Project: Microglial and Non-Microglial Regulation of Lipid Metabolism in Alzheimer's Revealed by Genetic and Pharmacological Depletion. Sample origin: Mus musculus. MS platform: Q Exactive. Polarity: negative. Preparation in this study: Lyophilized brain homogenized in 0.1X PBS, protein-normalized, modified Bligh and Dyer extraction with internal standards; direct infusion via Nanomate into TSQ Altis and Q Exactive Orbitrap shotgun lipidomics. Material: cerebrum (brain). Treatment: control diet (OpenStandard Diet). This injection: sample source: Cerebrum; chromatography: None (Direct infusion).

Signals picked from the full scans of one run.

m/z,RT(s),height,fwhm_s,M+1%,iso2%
794.567,51,2.1e4,9,-,-
826.514,51,1.5e4,6,-,-
783.463,51,1.3e4,3,-,-
559.295,51,1.2e4,5,-,-
813.581,51,1.2e4,4,-,-
836.941,51,1.2e4,7,-,-
617.300,51,1.2e4,11,-,-
732.479,51,9.6e3,5,-,-
642.944,51,2.8e4,10,-,-
710.970,51,2.7e4,9,-,-
778.573,51,2.0e4,7,-,-
771.977,51,1.5e4,4,-,-
880.607,51,1.5e4,10,-,-
756.934,51,1.4e4,23,-,-
645.448,51,1.2e4,7,-,-
671.308,51,1.2e4,4,-,-
714.998,51,1.1e4,5,-,-
856.928,51,1.0e4,8,-,-
782.432,52,1.2e4,7,-,-
592.185,53,1.2e4,8,-,-
722.970,54,2.4e4,7,-,-
860.523,54,1.4e4,7,-,-
572.959,54,1.3e4,26,-,-
740.441,54,1.2e4,3,-,-
621.354,54,1.1e4,5,-,-
666.441,54,1.1e4,5,-,-
674.396,54,1.1e4,7,-,-
735.451,54,9.6e3,6,-,-
577.203,54,9.0e3,5,-,-
726.944,54,1.8e4,16,-,-
649.406,54,1.4e4,17,-,-
557.455,54,1.4e4,15,-,-
623.466,54,1.3e4,14,-,-
683.307,54,1.2e4,6,-,-
721.336,54,1.1e4,4,-,-
686.855,54,9.9e3,5,-,-
673.415,55,1.1e4,5,-,-
671.464,55,8.4e3,5,-,-
558.953,55,1.4e4,6,-,-
560.453,55,9.8e3,8,-,-
612.097,56,1.4e4,16,-,-
604.965,56,1.2e4,9,-,-
942.806,56,1.2e4,4,-,-
812.540,57,3.5e4,3,-,-
721.962,57,1.6e4,2,-,-
892.642,57,1.5e4,4,-,-
575.955,58,1.5e4,6,-,-
787.852,58,8.7e3,4,-,-
675.939,59,1.4e4,9,-,-
844.944,59,8.4e3,4,-,-
683.471,59,7.6e3,2,-,-
667.942,59,1.4e4,4,-,-
609.287,59,1.1e4,4,-,-
943.538,60,3.1e4,11,-,-
834.560,60,2.3e4,7,-,-
813.581,60,1.5e4,7,-,-
841.565,60,1.4e4,5,-,-
768.543,60,1.4e4,11,-,-
752.006,60,1.4e4,7,-,-
559.346,60,1.0e4,5,-,-
685.515,60,1.5e4,17,-,-
888.479,61,2.9e4,6,-,-
557.455,61,2.3e4,7,-,-
613.409,61,1.9e4,7,-,-
584.474,61,1.6e4,10,-,-
730.545,61,1.6e4,25,-,-
661.414,61,1.4e4,8,-,-
591.461,61,1.4e4,10,-,-
617.300,61,1.4e4,10,-,-
660.387,61,1.3e4,5,-,-
697.409,61,1.3e4,13,-,-
560.474,61,1.3e4,9,-,-
983.844,61,1.2e4,7,-,-
558.338,61,1.1e4,6,-,-
802.956,61,1.0e4,10,-,-
713.993,61,3.5e4,4,-,-
587.502,61,3.4e4,20,-,-
798.535,61,3.3e4,4,-,-
609.948,61,3.2e4,6,-,-
718.464,61,3.2e4,5,45,-
669.456,61,3.0e4,4,44,-
751.503,61,2.9e4,6,-,-
572.430,61,2.8e4,7,-,-
692.940,61,2.7e4,2,-,-
734.469,61,2.7e4,3,97,-
678.463,61,2.6e4,9,-,-
722.511,61,2.6e4,7,-,-
786.391,61,2.5e4,7,-,-
596.469,61,2.5e4,3,-,-
764.522,61,2.4e4,6,63,-
573.362,61,2.3e4,10,-,-
617.388,61,2.3e4,3,-,-
598.359,61,2.2e4,4,-,-
740.940,61,2.1e4,3,-,-
564.534,61,2.1e4,5,-,-
721.335,61,2.1e4,8,-,-
573.274,61,2.0e4,6,-,-
716.521,61,2.0e4,4,-,-
732.480,61,2.0e4,4,-,-
617.945,61,2.0e4,6,-,-
868.948,61,1.9e4,7,-,-
893.619,61,1.9e4,19,-,-
725.936,61,1.9e4,4,-,-
684.540,61,1.9e4,3,-,-
622.956,61,1.9e4,10,-,-
591.475,61,1.9e4,3,-,-
626.949,61,1.8e4,12,-,-
555.221,61,1.8e4,2,-,-
738.959,61,1.7e4,24,-,-
834.580,61,1.7e4,19,-,-
553.278,61,1.6e4,8,-,-
647.463,61,1.6e4,6,-,-
710.949,61,1.5e4,18,-,-
821.854,61,1.5e4,9,-,-
842.503,61,1.4e4,8,-,-
645.448,61,1.4e4,4,-,-
744.951,61,1.3e4,24,-,-
721.479,61,1.3e4,8,-,-
605.455,61,1.3e4,6,-,-
608.474,61,1.3e4,6,-,-
709.941,61,1.3e4,7,-,-
944.541,61,1.2e4,6,-,-
729.541,61,1.2e4,5,-,-
551.954,61,1.2e4,18,-,-
620.919,62,3.4e4,4,-,-
739.438,62,3.2e4,7,-,-
615.374,62,2.8e4,5,-,-
728.557,62,2.6e4,6,-,-
844.605,62,2.5e4,6,75,-
834.567,62,2.5e4,8,-,-
593.179,62,2.1e4,13,-,-
560.959,62,2.1e4,18,-,-
675.397,62,2.1e4,7,-,-
838.539,62,2.0e4,12,-,-
739.379,62,1.8e4,13,-,-
803.561,62,1.7e4,10,-,-
651.405,62,1.7e4,11,-,-
807.534,62,1.6e4,12,-,-
779.477,62,1.3e4,12,-,-
749.434,62,1.3e4,15,-,-
571.162,62,1.0e4,5,-,-
754.573,63,1.7e4,10,-,-
680.955,63,1.7e4,5,-,-
853.576,63,1.4e4,5,-,-
671.308,63,1.3e4,8,-,-
567.948,64,2.5e4,5,-,-
629.388,64,1.8e4,4,-,-
616.360,64,1.6e4,7,-,-
731.420,64,1.5e4,13,-,-
587.319,64,1.5e4,9,-,-
604.965,64,1.5e4,7,-,-
683.306,64,1.4e4,10,-,-
662.385,64,1.3e4,6,-,-
711.978,64,1.2e4,3,-,-
770.425,64,1.2e4,6,-,-
585.487,64,3.0e4,5,-,-
741.382,64,2.6e4,3,-,-
630.375,64,2.5e4,9,-,-
742.938,64,2.3e4,5,-,-
740.008,64,2.3e4,3,-,-
555.439,64,2.2e4,3,-,-
876.934,64,2.2e4,5,-,-
607.471,64,2.1e4,16,-,-
610.955,64,1.7e4,14,-,-
588.506,64,1.5e4,4,-,-
787.395,64,1.3e4,8,-,-
801.403,64,1.2e4,8,-,-
571.289,64,1.0e4,5,-,-
836.941,64,9.9e3,13,-,-
686.855,64,8.4e3,5,-,-
796.483,65,1.5e4,6,-,-
585.326,65,1.4e4,4,-,-
559.295,65,1.4e4,8,-,-
575.956,65,1.3e4,3,-,-
913.579,65,1.1e4,12,-,-
576.070,65,1.1e4,4,-,-
876.621,66,2.7e4,2,-,-
758.531,66,2.7e4,15,-,-
660.952,66,2.5e4,5,-,-
603.373,66,2.0e4,10,-,-
615.408,66,1.8e4,6,-,-
612.097,66,1.6e4,5,-,-
639.460,66,1.6e4,11,-,-
927.934,66,1.5e4,4,-,-
937.805,66,1.5e4,10,-,-
850.569,66,1.5e4,12,-,-
674.395,66,1.4e4,6,-,-
880.507,66,1.4e4,6,-,-
892.530,66,1.3e4,2,-,-
675.939,66,1.3e4,6,-,-
704.958,66,1.3e4,4,-,-
586.366,66,1.2e4,6,-,-
844.944,66,1.2e4,8,-,-
752.847,66,9.4e3,3,-,-
580.065,67,1.3e4,8,-,-
860.542,67,1.0e4,7,-,-
871.532,67,1.0e4,5,-,-
743.541,67,9.8e3,7,-,-
796.542,69,1.5e4,15,-,-
759.535,69,1.1e4,7,-,-
834.581,69,1.9e4,9,-,-
623.466,69,1.7e4,3,-,-
747.495,69,1.4e4,7,-,-
559.295,69,1.2e4,4,-,-
944.541,69,1.1e4,3,-,-
614.462,69,1.1e4,16,-,-
586.493,69,1.0e4,8,-,-
603.387,69,9.0e3,3,-,-
882.849,69,8.8e3,4,-,-
649.406,69,8.8e3,5,-,-
976.782,69,8.5e3,8,-,-
589.460,69,7.7e3,6,-,-
683.470,69,7.0e3,5,-,-
559.471,70,3.3e4,3,-,-
583.471,70,3.2e4,3,-,-
828.459,70,2.3e4,3,-,-
566.521,70,1.7e4,4,-,-
587.378,70,1.6e4,4,-,-
588.506,70,1.5e4,4,-,-
621.354,70,1.4e4,9,-,-
772.396,70,1.3e4,17,-,-
666.442,70,1.3e4,7,-,-
621.449,70,1.3e4,4,-,-
973.548,70,1.2e4,3,-,-
603.497,70,1.2e4,3,-,-
585.508,70,1.1e4,3,-,-
627.281,70,9.4e3,9,-,-
686.856,70,1.2e4,4,-,-
559.347,70,1.2e4,4,-,-
942.806,70,9.1e3,7,-,-
722.451,71,1.2e4,3,-,-
556.965,71,1.2e4,6,-,-
816.531,71,1.1e4,6,-,-
894.941,71,8.5e3,12,-,-
629.279,71,8.3e3,4,-,-
861.942,71,8.0e3,3,-,-
607.227,71,1.3e4,20,-,-
834.565,72,2.2e4,6,-,-
948.839,72,1.6e4,6,-,-
759.477,72,1.3e4,6,-,-
714.498,72,1.2e4,5,-,-
835.585,72,1.2e4,8,-,-
558.338,72,1.0e4,4,-,-
771.476,72,9.2e3,5,-,-
739.380,72,8.5e3,5,-,-
768.955,72,8.1e3,5,-,-
771.392,73,2.7e4,5,-,-
572.430,73,2.3e4,5,-,-
659.400,73,1.4e4,12,-,-
598.359,73,1.4e4,6,-,-
742.385,73,1.0e4,8,-,-
781.516,73,1.2e4,8,-,-
606.961,73,1.1e4,8,-,-
639.461,73,1.1e4,5,-,-
603.440,73,1.0e4,4,-,-
917.487,73,8.1e3,4,-,-
812.443,73,8.1e3,5,-,-
575.466,73,6.7e3,4,-,-
560.474,74,1.0e4,9,-,-
759.465,74,7.9e3,4,-,-
568.537,74,2.7e4,5,-,-
801.403,74,1.1e4,4,-,-
563.503,74,8.2e3,4,-,-
812.533,75,2.3e4,6,-,-
730.546,75,1.2e4,9,-,-
859.471,75,9.4e3,6,-,-
585.507,75,8.8e3,5,-,-
660.387,75,9.3e3,4,-,-
633.331,76,1.1e4,6,-,-
882.847,76,1.1e4,6,-,-
983.844,76,1.0e4,9,-,-
559.295,76,1.0e4,3,-,-
807.534,76,9.2e3,6,-,-
860.541,76,8.7e3,4,-,-
852.953,76,7.2e3,4,-,-
556.965,76,1.7e4,2,-,-
775.933,76,8.3e3,4,-,-
880.607,77,1.0e4,5,-,-
787.852,77,8.8e3,5,-,-
770.426,77,1.3e4,6,-,-
721.462,77,8.8e3,4,94,-
804.573,77,8.5e3,9,-,-
678.402,78,2.1e4,11,-,-
973.548,78,1.3e4,6,-,-
747.496,78,9.7e3,5,-,-
756.935,78,9.6e3,5,-,-
615.409,78,9.1e3,4,-,-
706.938,78,8.5e3,7,-,-
937.938,78,8.2e3,4,-,-
642.944,79,3.3e4,2,-,-
759.978,79,2.8e4,2,-,-
583.471,79,2.7e4,5,-,-
723.978,79,2.7e4,3,-,-
643.368,79,2.7e4,2,-,-
784.483,79,2.6e4,5,55,-
601.321,79,2.6e4,2,-,-
813.547,79,2.5e4,5,-,-
664.346,79,2.2e4,4,-,-
629.389,79,2.1e4,3,-,-
603.373,79,2.0e4,9,-,-
680.955,79,1.8e4,2,-,-
645.386,79,1.8e4,4,-,-
623.466,79,1.7e4,2,-,-
622.956,79,1.5e4,5,-,-
729.561,79,1.5e4,4,-,-
794.568,79,1.5e4,5,-,-
711.978,79,1.4e4,4,138,-
575.956,79,1.3e4,12,-,-
657.383,79,1.3e4,8,-,-
870.620,79,1.3e4,4,-,-
683.499,79,1.3e4,4,-,-
673.415,79,1.3e4,4,-,-
659.400,79,1.3e4,5,-,-
672.953,79,1.2e4,7,-,-
853.844,79,1.2e4,3,-,-
608.950,79,1.0e4,5,-,-
709.941,79,1.0e4,4,-,-
613.091,79,8.9e3,3,-,-
822.525,80,1.4e4,4,-,-
719.466,80,1.2e4,5,-,-
777.563,80,1.1e4,12,-,-
789.476,80,9.5e3,4,-,-
603.440,80,9.3e3,3,-,-
580.065,80,9.0e3,3,-,-
655.441,80,9.0e3,7,-,-
913.529,80,8.4e3,6,-,-
704.959,80,7.1e3,6,-,-
575.945,80,8.2e3,5,-,-
893.619,81,1.6e4,5,-,-
845.608,81,1.0e4,4,-,-
907.531,81,9.5e3,5,-,-
747.476,81,2.7e4,5,-,-
927.934,81,1.2e4,7,-,-
856.928,81,1.1e4,6,-,-
942.806,81,9.4e3,4,-,-
551.954,81,8.8e3,4,-,-
560.453,81,7.8e3,3,-,-
801.545,81,7.8e3,4,-,-
686.856,82,9.6e3,5,-,-
727.001,84,2.5e4,10,-,-
556.965,84,1.3e4,5,-,-
625.942,84,1.2e4,18,-,-
662.385,84,1.2e4,13,-,-
772.527,85,3.4e4,8,-,-
805.520,85,3.4e4,5,-,-
691.425,85,2.8e4,5,-,-
739.507,85,2.8e4,5,-,-
721.500,85,2.7e4,12,-,-
864.567,85,2.6e4,5,-,-
721.282,85,2.5e4,4,-,-
876.585,85,2.2e4,11,-,-
585.378,85,1.7e4,6,-,-
722.468,85,1.5e4,10,123,-
892.531,85,1.3e4,10,-,-
872.839,85,1.3e4,11,-,-
830.590,85,1.2e4,10,-,-
721.462,85,1.2e4,4,-,-
587.320,85,1.1e4,4,-,-
842.504,85,1.1e4,11,-,-
683.500,85,1.1e4,7,-,-
758.532,85,3.5e4,4,-,-
769.500,85,3.3e4,12,-,-
565.437,85,3.3e4,4,-,-
722.511,85,3.1e4,3,-,-
600.511,85,3.1e4,4,-,-
594.962,85,3.1e4,5,-,-
688.481,85,3.0e4,7,-,-
571.348,85,3.0e4,5,-,-
739.438,85,3.0e4,10,-,-
974.829,85,3.0e4,6,-,-
802.558,85,2.8e4,12,-,-
720.517,85,2.8e4,4,-,-
806.544,85,2.7e4,12,-,-
850.549,85,2.6e4,5,-,-
716.522,85,2.5e4,3,-,-
651.134,85,2.5e4,11,-,-
659.548,85,2.5e4,4,-,-
852.573,85,2.5e4,4,-,-
573.275,85,2.5e4,6,-,-
659.946,85,2.5e4,4,-,-
785.551,85,2.5e4,12,-,-
861.548,85,2.4e4,5,-,-
830.533,85,2.4e4,5,-,-
599.342,85,2.4e4,3,-,-
800.542,85,2.4e4,12,-,-
749.531,85,2.3e4,6,-,-
742.538,85,2.3e4,4,-,-
764.522,85,2.3e4,6,-,-
751.504,85,2.3e4,8,-,-
565.330,85,2.3e4,3,-,-
586.494,85,2.2e4,4,-,-
695.462,85,2.2e4,6,-,-
855.500,85,2.2e4,3,-,-
807.499,85,2.1e4,8,-,-
567.949,85,2.0e4,5,-,-
739.380,85,2.0e4,7,-,-
607.472,85,2.0e4,4,-,-
794.568,85,2.0e4,5,70,-
850.521,85,1.9e4,10,-,-
787.567,85,1.8e4,6,-,-
